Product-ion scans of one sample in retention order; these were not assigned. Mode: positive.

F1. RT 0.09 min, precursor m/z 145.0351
122.0192		100
121.9662		13
84.9598		12
97.0076		5
104.0086		4
62.9294		3
118.9677		3

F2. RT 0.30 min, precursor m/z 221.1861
197.9520		100
215.9628		34
195.9366		17
104.1070		6
213.9467		6
162.9561		5
149.0126		5
74.0603		5
179.9910		4
86.0965		2
198.9529		2

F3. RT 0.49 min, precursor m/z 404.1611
97.0285		100
317.0917		70
191.9963		41
164.0015		30
148.0063		28
404.1632		28
207.0801		26
165.0100		14
301.0982		9
251.0708		9
149.0139		8
240.8060		6
140.0946		6

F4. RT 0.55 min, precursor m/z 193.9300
135.0441		100
188.9245		47
193.9301		32
58.0656		27
170.9139		20
107.0489		4
84.9595		2

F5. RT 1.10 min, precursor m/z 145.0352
122.0192		100
84.9598		11
121.9663		9
97.0076		6
98.0600		4
104.0088		4
145.0354		2

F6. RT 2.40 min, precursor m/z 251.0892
251.0893		100
232.9287		26
84.9598		13
158.9277		9
188.0527		9
138.0223		9

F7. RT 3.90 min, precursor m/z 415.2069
415.2067		100
397.1963		27
129.0282		5
234.1326		4
215.2065		3
220.9553		3
83.0805		2
103.8544		2

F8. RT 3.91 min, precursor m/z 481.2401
481.2395		100
126.0220		78
159.1167		6
337.2537		5
208.0634		4
434.8846		4
332.0629		4
330.8954		4
366.7197		4

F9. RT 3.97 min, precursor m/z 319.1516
319.1523		100
160.9228		12
206.9275		10
70.0655		8
266.7011		6
183.0515		6

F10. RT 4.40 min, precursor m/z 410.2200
369.1950		100
387.2054		26
269.1061		24
351.1843		24
229.0750		19
333.1738		15
251.0956		11
241.1115		4
370.1967		4
287.1151		3
291.1170		3
94.9677		2
156.8429		2
68.0132		2

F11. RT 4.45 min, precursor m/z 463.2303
463.2296		100
241.0682		14
126.0217		6
208.0638		5
418.0576		4
325.3762		4
76.9200		3

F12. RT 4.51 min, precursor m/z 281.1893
281.1920		100
79.0545		47
67.0546		38
147.1166		37
93.0701		37
211.1119		32
81.0700		30
91.0540		28
95.0856		25
105.0699		25
263.1794		23
119.0856		21
83.0492		17
129.0699		16
171.1170		16
225.1268		13
197.0962		9
133.1011		9
155.0856		9
95.0492		9
57.0341		8
107.0859		7
169.1009		7
145.1016		7
183.0810		7
117.0699		6
109.0650		6
207.1172		6
197.1329		6
237.1635		6
161.1320		6
189.1278		6
141.0703		5
183.1161		5
55.0547		5
193.1018		5

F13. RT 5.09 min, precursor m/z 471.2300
471.2361		100
385.1982		47
333.1731		12
204.8932		6
124.1379		6
192.0196		5
300.0378		5
83.9287		5
56.0685		4

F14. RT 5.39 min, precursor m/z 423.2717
423.2763		100
217.0602		5
239.9257		4
135.8285		4

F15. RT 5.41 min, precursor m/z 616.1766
616.1765		100
557.1639		52
498.1490		12
558.1692		4
597.1918		3
411.0045		3
447.4706		3

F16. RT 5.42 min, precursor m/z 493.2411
321.1310		100
184.0732		17
195.0990		13
493.2419		4
322.1331		3
106.0932		2
132.9760		2
95.0089		2

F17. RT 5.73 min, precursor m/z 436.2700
436.2740		100
391.0001		6
430.5090		5
149.9215		4
78.9452		4
101.1082		4
50.9066		3

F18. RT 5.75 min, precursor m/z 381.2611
381.2609		100
130.9459		2
168.0071		2
56.0346		2

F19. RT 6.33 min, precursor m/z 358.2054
335.1892		100
317.1784		59
336.1918		10
353.2001		10
318.1829		6
56.9652		4
184.0729		3
358.2048		3
341.1791		3

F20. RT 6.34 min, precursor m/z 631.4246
335.1891		100
317.1782		61
353.2012		16
336.1921		12
358.2088		2
318.1812		2

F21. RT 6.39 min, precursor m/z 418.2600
418.2646		100
155.0108		5
278.7841		4
341.1831		4
401.2087		4
109.9793		4

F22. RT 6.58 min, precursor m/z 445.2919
445.2931		100
85.0285		24
442.2412		3
204.0791		2
133.8869		2
294.9471		2
78.8861		2
68.8969		2

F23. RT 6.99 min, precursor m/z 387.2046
347.2193		100
285.1736		86
303.1837		43
267.1611		14
387.2060		7
341.2013		6
369.2104		6
175.8242		4
149.0126		4
111.8843		3

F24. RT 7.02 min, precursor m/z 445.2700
183.0417		100
155.0104		71
98.9842		32
433.8655		5
201.8143		5
172.0482		5
235.1209		5
78.9967		5
51.0800		4

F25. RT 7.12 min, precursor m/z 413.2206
311.1888		100
293.1790		70
312.1918		12
367.2140		12
276.0664		7
359.9996		7
235.2738		6
122.8529		6
89.0863		6
121.8413		6

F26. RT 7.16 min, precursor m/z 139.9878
116.9719		100
57.9352		18
74.0967		11
98.9613		10
56.9653		5
139.9878		5
72.9374		2

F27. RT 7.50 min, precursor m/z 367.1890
303.1461		100
174.9900		50
189.0058		47
173.0108		46
321.1567		46
116.9720		33
158.9948		30
177.0055		26
116.9844		22
285.1355		21
181.0522		19
131.0003		16
145.0160		16
203.0211		15
185.0107		15
191.0210		15
187.0259		15
170.9957		14
339.1676		11
157.0161		10
199.0257		10
159.0314		9
155.0363		9
143.0002		8
303.1772		5
304.1482		4
140.0000		4
169.0526		4
167.0363		4
326.1626		3
302.1487		3
243.0875		3
156.9799		3
153.0211		3
201.0415		3
213.0425		3

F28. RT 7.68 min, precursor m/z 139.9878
116.9718		100
57.9352		18
74.0966		10
98.9613		10
139.9878		5

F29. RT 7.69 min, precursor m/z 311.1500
189.0055		100
174.9900		50
185.0107		49
203.0211		41
131.0001		33
199.0262		24
170.9948		22
143.0002		22
157.0159		14
181.0519		13
167.0364		12
309.1359		12
195.0679		11
140.9845		10
171.0315		9
153.0208		9
217.0371		8
213.0419		8
145.0159		8
209.0830		7
269.1038		6
185.0466		5
116.9846		5
149.0107		5
190.0094		4
225.0426		3
141.0208		3
191.0008		3
307.1212		3
154.9998		2
183.0318		2
156.9793		2
207.0676		2
151.0050		2
169.0160		2
227.0578		2

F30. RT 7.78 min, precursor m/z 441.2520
339.2207		100
321.2101		77
395.2458		13
340.2253		8
322.2120		8
357.2321		3
362.2374		2
328.6806		2

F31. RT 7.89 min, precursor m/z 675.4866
319.1943		100
337.2050		84
339.2208		67
321.2099		49
395.2473		14
320.1974		9
338.2094		7
340.2245		6
357.2319		3
322.2151		3
362.2355		3
360.2213		3
56.9652		2

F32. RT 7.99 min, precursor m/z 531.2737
119.0856		100
264.2685		17
133.0647		10
120.0890		5
265.2714		4

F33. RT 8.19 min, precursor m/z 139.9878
116.9719		100
57.9352		17
98.9613		10
74.0967		9
139.9879		5

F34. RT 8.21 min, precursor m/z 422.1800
183.0420		100
155.0107		82
98.9843		39
327.0345		8
404.1357		8
296.9534		7
64.0162		7
67.0547		7
50.9832		6

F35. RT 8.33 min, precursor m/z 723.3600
189.0054		100
185.0108		66
174.9902		61
203.0210		59
199.0261		47
339.1833		45
170.9953		34
181.0519		30
395.1029		14
195.0669		13
167.0364		13
157.0162		13
131.0000		10
184.0738		10
325.0239		9
171.0314		9
235.0985		8
217.0384		8
153.0208		8
302.8923		7
449.1543		7
210.7677		7
115.1570		6

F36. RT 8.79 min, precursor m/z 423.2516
359.2089		100
189.0059		96
174.9899		69
173.0099		59
341.1983		49
177.0058		45
158.9953		37
377.2188		37
187.0264		37
116.9846		30
191.0219		30
203.0214		29
116.9718		27
185.0106		18
130.9998		17
181.0522		17
170.9946		17
167.0363		16
195.0682		15
145.0156		15
199.0264		14
155.0365		14
339.3100		9
326.1031		9
271.0315		8
67.0712		6
65.9303		5

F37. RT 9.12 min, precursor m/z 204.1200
113.9638		100
131.9743		36
154.9904		9
72.9375		6
112.9667		3
187.0976		2

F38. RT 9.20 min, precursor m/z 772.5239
184.0734		100
167.9798		37
86.0966		16
124.9374		15
185.9915		9
258.9424		7
84.9307		6

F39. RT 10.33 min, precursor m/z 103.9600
62.9294		100
60.0811		9
65.9187		4

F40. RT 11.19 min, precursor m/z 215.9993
87.9771		100
173.9889		51
81.9066		5
85.0900		5
72.9614		5

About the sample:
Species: Mus musculus
Mass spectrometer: Q Exactive
Preparation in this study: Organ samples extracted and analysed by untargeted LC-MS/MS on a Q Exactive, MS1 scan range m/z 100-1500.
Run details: sex: female
Dataset: ABX 3D Mouse Plates 22-28
